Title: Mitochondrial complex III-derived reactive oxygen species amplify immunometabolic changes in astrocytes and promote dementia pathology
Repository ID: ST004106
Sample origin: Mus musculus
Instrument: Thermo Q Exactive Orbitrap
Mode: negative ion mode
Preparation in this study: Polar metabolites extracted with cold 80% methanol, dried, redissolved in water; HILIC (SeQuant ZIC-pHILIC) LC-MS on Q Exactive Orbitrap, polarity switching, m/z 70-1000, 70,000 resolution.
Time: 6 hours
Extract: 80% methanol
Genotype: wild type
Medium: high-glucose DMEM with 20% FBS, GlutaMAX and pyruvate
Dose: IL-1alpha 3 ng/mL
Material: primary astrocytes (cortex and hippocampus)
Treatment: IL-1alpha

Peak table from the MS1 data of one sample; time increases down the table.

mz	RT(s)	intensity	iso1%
274.021	614	6.1e4	-
157.014	614	5.6e4	-
132.066	614	5.5e4	-
114.934	614	5.3e4	-
318.055	614	5.1e4	-
161.056	615	4.3e5	-
285.063	615	3.9e5	-
309.061	615	3.0e5	-
187.108	615	1.6e5	-
391.064	615	1.2e5	-
371.119	615	9.8e4	-
345.072	615	9.6e4	-
94.980	615	8.6e4	-
94.972	615	5.8e4	-
115.051	615	5.2e4	-
239.014	616	6.0e5	-
166.013	616	2.6e5	-
168.018	616	2.2e5	-
347.084	616	1.6e5	-
159.066	616	1.2e5	-
227.971	616	1.2e5	-
298.022	616	1.0e5	-
272.018	616	9.9e4	-
332.027	616	9.9e4	-
281.977	616	8.3e4	-
394.070	616	8.0e4	-
445.082	616	7.6e4	-
403.555	616	7.6e4	-
109.012	616	7.1e4	-
139.026	616	6.9e4	-
555.153	616	6.8e4	-
115.076	616	6.1e4	-
202.072	616	5.8e4	-
499.147	616	5.8e4	-
204.026	616	5.6e4	-
285.051	616	5.5e4	-
110.036	616	4.7e4	-
143.046	616	4.6e4	-
168.030	616	4.5e4	-
114.936	616	4.5e4	-
72.021	616	4.3e4	-
325.125	617	4.0e5	-
250.024	617	2.9e5	-
278.981	617	2.6e5	-
255.009	617	2.5e5	-
194.906	617	1.3e5	-
156.001	617	8.9e4	-
370.066	617	8.8e4	-
140.010	617	4.8e4	-
177.078	617	4.5e4	-
165.971	618	5.0e5	-
167.968	618	1.8e5	-
212.021	618	1.8e5	-
116.972	618	1.7e5	-
140.072	618	1.1e5	-
301.058	618	9.4e4	-
236.992	618	8.7e4	-
179.014	618	7.5e4	-
233.154	618	5.8e4	-
151.040	618	5.6e4	-
139.051	618	5.6e4	-
436.112	619	1.8e5	-
136.991	619	7.5e4	-
217.018	621	5.3e5	-
183.963	621	4.7e5	-
165.019	621	4.1e5	-
414.128	621	3.8e5	-
217.021	621	3.7e5	-
293.010	621	2.6e5	-
290.973	621	2.3e5	-
217.015	621	1.9e5	-
190.039	621	1.8e5	-
292.072	621	1.7e5	-
306.968	621	1.5e5	-
312.027	621	1.5e5	-
192.051	621	1.4e5	-
239.924	621	1.2e5	-
479.116	621	1.2e5	-
330.019	621	1.1e5	-
217.113	621	1.0e5	-
177.982	621	1.0e5	-
132.900	621	9.7e4	-
197.940	621	9.2e4	-
173.082	621	6.9e4	-
318.009	622	5.9e5	-
192.889	622	4.0e5	-
361.006	622	3.8e5	-
241.029	622	2.6e5	-
282.033	622	2.3e5	-
205.929	622	2.3e5	-
306.076	622	1.6e5	-
135.945	622	1.3e5	-
205.052	622	1.2e5	-
154.027	622	1.2e5	-
365.134	622	9.0e4	-
79.957	623	4.7e5	-
346.890	623	2.3e5	-
99.926	623	5.4e4	-
248.979	624	2.0e5	-
355.984	624	1.5e5	-
